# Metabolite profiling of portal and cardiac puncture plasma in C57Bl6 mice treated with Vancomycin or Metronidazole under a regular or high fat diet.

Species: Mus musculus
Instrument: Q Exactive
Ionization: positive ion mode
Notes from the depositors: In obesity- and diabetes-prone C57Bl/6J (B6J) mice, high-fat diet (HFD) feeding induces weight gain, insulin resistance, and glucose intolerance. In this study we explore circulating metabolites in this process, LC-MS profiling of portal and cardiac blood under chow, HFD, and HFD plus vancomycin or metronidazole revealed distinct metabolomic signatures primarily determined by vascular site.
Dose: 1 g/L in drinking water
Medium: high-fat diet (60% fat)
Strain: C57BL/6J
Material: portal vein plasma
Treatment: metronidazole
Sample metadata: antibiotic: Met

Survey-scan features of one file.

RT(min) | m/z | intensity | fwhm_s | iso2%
1.88 | 657.249 | 2.7e5 | 3 | -
1.88 | 343.126 | 2.5e5 | 3 | -
1.88 | 70.010 | 2.4e5 | 2 | -
1.88 | 331.163 | 2.0e5 | 3 | -
1.88 | 137.059 | 1.9e6 | 5 | -
1.88 | 279.017 | 1.8e6 | 4 | -
1.88 | 364.339 | 9.5e5 | 2 | -
1.88 | 191.163 | 6.4e5 | 2 | -
1.88 | 163.074 | 5.9e5 | 3 | -
1.88 | 251.162 | 4.7e5 | 5 | -
1.88 | 214.106 | 4.1e5 | 3 | -
1.88 | 109.064 | 3.8e5 | 5 | -
1.88 | 93.069 | 3.2e5 | 2 | -
1.88 | 205.121 | 3.1e5 | 2 | -
1.88 | 95.049 | 2.9e5 | 4 | -
1.88 | 483.292 | 2.6e5 | 1 | -
1.88 | 145.049 | 2.3e5 | 2 | -
1.88 | 217.142 | 2.3e5 | 2 | -
1.88 | 196.125 | 2.2e5 | 5 | -
1.88 | 282.277 | 2.1e5 | 1 | -
1.88 | 487.287 | 2.1e5 | 2 | -
1.88 | 141.054 | 2.4e6 | 4 | -
1.88 | 244.153 | 1.9e6 | 4 | -
1.88 | 239.126 | 9.8e5 | 9 | -
1.88 | 137.095 | 9.6e5 | 10 | -
1.88 | 310.059 | 9.4e5 | 4 | -
1.88 | 190.106 | 8.6e5 | 3 | -
1.88 | 226.106 | 6.0e5 | 3 | -
1.88 | 501.303 | 4.9e5 | 3 | -
1.88 | 165.090 | 4.6e5 | 5 | -
1.88 | 354.334 | 4.1e5 | 3 | -
1.88 | 333.297 | 3.9e5 | 3 | -
1.88 | 333.188 | 3.4e5 | 3 | -
1.88 | 221.077 | 2.4e5 | 2 | -
1.88 | 115.038 | 2.3e5 | 3 | -
1.88 | 323.084 | 2.1e5 | 2 | -
1.89 | 113.059 | 1.7e6 | 4 | -
1.89 | 248.148 | 1.6e6 | 4 | -
1.89 | 256.116 | 1.5e6 | 3 | -
1.89 | 149.059 | 1.1e6 | 2 | -
1.89 | 224.090 | 9.2e5 | 4 | -
1.89 | 350.324 | 7.7e5 | 2 | -
1.89 | 459.256 | 5.3e5 | 4 | -
1.89 | 219.121 | 5.2e5 | 3 | -
1.89 | 441.245 | 4.2e5 | 4 | -
1.89 | 440.309 | 3.8e5 | 1 | -
1.89 | 71.794 | 3.2e5 | 2 | -
1.89 | 415.266 | 3.1e5 | 2 | -
1.89 | 223.987 | 2.3e5 | 6 | -
1.89 | 389.132 | 1.9e5 | 3 | -
1.89 | 285.167 | 2.1e6 | 5 | 43
1.89 | 267.118 | 1.7e6 | 2 | -
1.89 | 361.173 | 1.4e6 | 2 | -
1.89 | 121.064 | 6.9e5 | 4 | -
1.89 | 352.318 | 6.5e5 | 2 | -
1.89 | 71.085 | 5.9e5 | 3 | -
1.89 | 332.240 | 4.6e5 | 3 | -
1.89 | 220.059 | 4.2e5 | 2 | -
1.89 | 473.271 | 3.3e5 | 3 | -
1.89 | 538.215 | 3.1e5 | 4 | -
1.89 | 184.096 | 2.0e5 | 2 | -
1.89 | 317.156 | 1.8e5 | 2 | -
1.90 | 158.153 | 1.7e6 | 2 | -
1.90 | 336.308 | 1.3e6 | 2 | -
1.90 | 249.204 | 8.8e5 | 2 | -
1.90 | 319.282 | 8.5e5 | 2 | -
1.90 | 261.204 | 6.8e5 | 3 | -
1.90 | 258.205 | 4.8e5 | 3 | -
1.90 | 445.240 | 4.3e5 | 2 | -
1.90 | 358.146 | 4.0e5 | 3 | -
1.90 | 359.157 | 2.9e5 | 2 | -
1.90 | 431.204 | 2.9e5 | 3 | -
1.90 | 427.229 | 2.8e5 | 3 | -
1.90 | 283.105 | 2.4e5 | 3 | -
1.90 | 206.153 | 2.2e5 | 2 | -
1.90 | 295.012 | 2.0e5 | 2 | -
1.90 | 167.069 | 9.3e5 | 7 | -
1.90 | 100.075 | 6.6e5 | 3 | -
1.90 | 401.250 | 2.8e5 | 3 | -
1.91 | 260.148 | 2.2e6 | 2 | -
1.91 | 232.153 | 2.0e6 | 2 | -
1.91 | 258.168 | 1.3e6 | 2 | -
1.91 | 209.077 | 1.2e6 | 2 | -
1.91 | 105.069 | 1.2e6 | 2 | -
1.91 | 313.160 | 8.3e5 | 2 | -
1.91 | 393.162 | 7.7e5 | 2 | -
1.91 | 233.109 | 6.8e5 | 2 | -
1.91 | 359.204 | 5.5e5 | 3 | -
1.91 | 211.095 | 4.7e5 | 6 | -
1.91 | 346.166 | 4.3e5 | 2 | -
1.91 | 431.225 | 3.9e5 | 2 | -
1.91 | 494.189 | 3.2e5 | 4 | -
1.91 | 627.239 | 2.4e5 | 6 | -
1.91 | 508.205 | 2.3e5 | 4 | -
1.91 | 254.100 | 2.2e5 | 2 | -
1.91 | 127.111 | 2.6e6 | 2 | -
1.91 | 95.085 | 2.2e6 | 2 | -
1.91 | 81.069 | 1.2e6 | 3 | -
1.91 | 237.147 | 9.9e5 | 3 | -
1.91 | 125.059 | 8.2e5 | 2 | -
1.91 | 79.054 | 5.9e5 | 3 | -
1.91 | 210.111 | 5.9e5 | 2 | -
1.91 | 133.064 | 5.8e5 | 2 | -
1.91 | 181.085 | 5.5e5 | 5 | -
1.91 | 303.178 | 5.2e5 | 2 | -
1.91 | 647.153 | 4.9e5 | 5 | -
1.91 | 191.106 | 4.6e5 | 4 | -
1.91 | 413.214 | 4.0e5 | 2 | -
1.91 | 373.219 | 3.2e5 | 2 | -
1.91 | 414.319 | 2.6e5 | 2 | -
1.91 | 709.448 | 2.4e5 | 2 | -
1.92 | 195.101 | 2.7e6 | 2 | -
1.92 | 177.090 | 2.3e6 | 2 | -
1.92 | 283.188 | 1.3e6 | 2 | -
1.92 | 414.172 | 1.0e6 | 2 | -
1.92 | 166.085 | 1.0e6 | 2 | -
1.92 | 432.182 | 1.0e6 | 2 | -
1.92 | 209.116 | 9.4e5 | 7 | -
1.92 | 118.064 | 9.2e5 | 9 | -
1.92 | 233.173 | 6.8e5 | 2 | -
1.92 | 336.323 | 6.2e5 | 2 | -
1.92 | 149.095 | 5.0e5 | 3 | -
1.92 | 97.064 | 4.6e5 | 3 | -
1.92 | 387.235 | 3.8e5 | 2 | -
1.92 | 299.145 | 3.5e5 | 3 | -
1.92 | 178.085 | 3.1e5 | 2 | -
1.92 | 512.199 | 2.7e5 | 4 | -
1.92 | 345.225 | 2.2e5 | 2 | -
1.92 | 294.189 | 1.1e6 | 2 | -
1.92 | 247.189 | 7.0e5 | 2 | -
1.92 | 347.158 | 6.1e5 | 2 | -
1.92 | 215.163 | 4.1e5 | 2 | -
1.92 | 386.141 | 3.9e5 | 3 | -
1.92 | 422.381 | 3.5e5 | 2 | -
1.92 | 448.230 | 3.3e5 | 2 | -
1.92 | 731.521 | 3.3e5 | 3 | -
1.92 | 540.231 | 2.7e5 | 2 | -
1.92 | 330.261 | 2.5e5 | 2 | -
1.92 | 154.094 | 2.4e5 | 2 | -
1.92 | 234.132 | 1.6e6 | 2 | -
1.92 | 289.162 | 1.6e6 | 2 | -
1.92 | 226.179 | 1.2e6 | 3 | -
1.92 | 784.659 | 1.1e6 | 1 | -
1.92 | 183.101 | 1.0e6 | 10 | -
1.92 | 257.137 | 9.1e5 | 5 | -
1.92 | 700.566 | 8.6e5 | 2 | -
1.92 | 280.173 | 8.1e5 | 2 | -
1.92 | 394.350 | 7.7e5 | 2 | -
1.92 | 380.334 | 7.1e5 | 2 | -
1.92 | 708.445 | 6.9e5 | 2 | -
1.92 | 193.158 | 6.7e5 | 2 | -
1.92 | 167.106 | 6.7e5 | 5 | -
1.92 | 76.384 | 5.9e5 | 2 | -
1.92 | 256.225 | 5.7e5 | 2 | -
1.92 | 215.182 | 4.3e5 | 2 | -
1.92 | 205.106 | 4.3e5 | 2 | -
1.92 | 756.627 | 3.6e5 | 1 | -
1.92 | 405.126 | 3.6e5 | 1 | -
1.92 | 306.189 | 3.5e5 | 2 | -
1.92 | 159.982 | 2.7e5 | 4 | -
1.92 | 344.094 | 2.7e5 | 2 | -
1.92 | 345.188 | 2.6e5 | 2 | -
1.92 | 472.224 | 2.6e5 | 1 | -
1.92 | 782.643 | 2.5e5 | 2 | -
1.92 | 371.121 | 2.5e5 | 2 | -
1.92 | 526.216 | 2.5e5 | 2 | -
1.92 | 512.237 | 2.4e5 | 2 | -
1.92 | 229.178 | 2.2e5 | 2 | -
1.92 | 349.137 | 2.0e5 | 1 | -
1.92 | 254.210 | 1.9e5 | 2 | -
1.93 | 333.142 | 2.6e6 | 3 | -
1.93 | 253.118 | 1.8e6 | 2 | -
1.93 | 76.272 | 1.7e6 | 2 | -
1.93 | 244.189 | 1.6e6 | 2 | -
1.93 | 402.085 | 1.6e6 | 2 | -
1.93 | 389.151 | 1.3e6 | 2 | 32
1.93 | 220.117 | 1.2e6 | 2 | -
1.93 | 263.147 | 1.2e6 | 2 | -
1.93 | 203.090 | 1.1e6 | 6 | -
1.93 | 198.075 | 1.0e6 | 2 | -
1.93 | 139.075 | 9.4e5 | 5 | -
1.93 | 76.271 | 9.2e5 | 2 | -
1.93 | 738.527 | 6.7e5 | 2 | -
1.93 | 198.112 | 6.2e5 | 2 | -
1.93 | 408.365 | 5.7e5 | 2 | -
1.93 | 377.168 | 5.2e5 | 2 | -
1.93 | 462.264 | 4.8e5 | 2 | -
1.93 | 438.376 | 4.7e5 | 2 | -
1.93 | 359.121 | 4.5e5 | 2 | -
1.93 | 242.210 | 4.4e5 | 3 | -
1.93 | 407.277 | 4.0e5 | 2 | -
1.93 | 370.059 | 4.0e5 | 2 | -
1.93 | 345.142 | 3.8e5 | 2 | -
1.93 | 357.276 | 3.5e5 | 2 | -
1.93 | 209.152 | 3.5e5 | 3 | -
1.93 | 452.392 | 3.1e5 | 2 | -
1.93 | 417.183 | 3.0e5 | 2 | -
1.93 | 190.143 | 3.0e5 | 3 | -
1.93 | 342.064 | 2.8e5 | 2 | -
1.93 | 363.307 | 2.7e5 | 2 | -
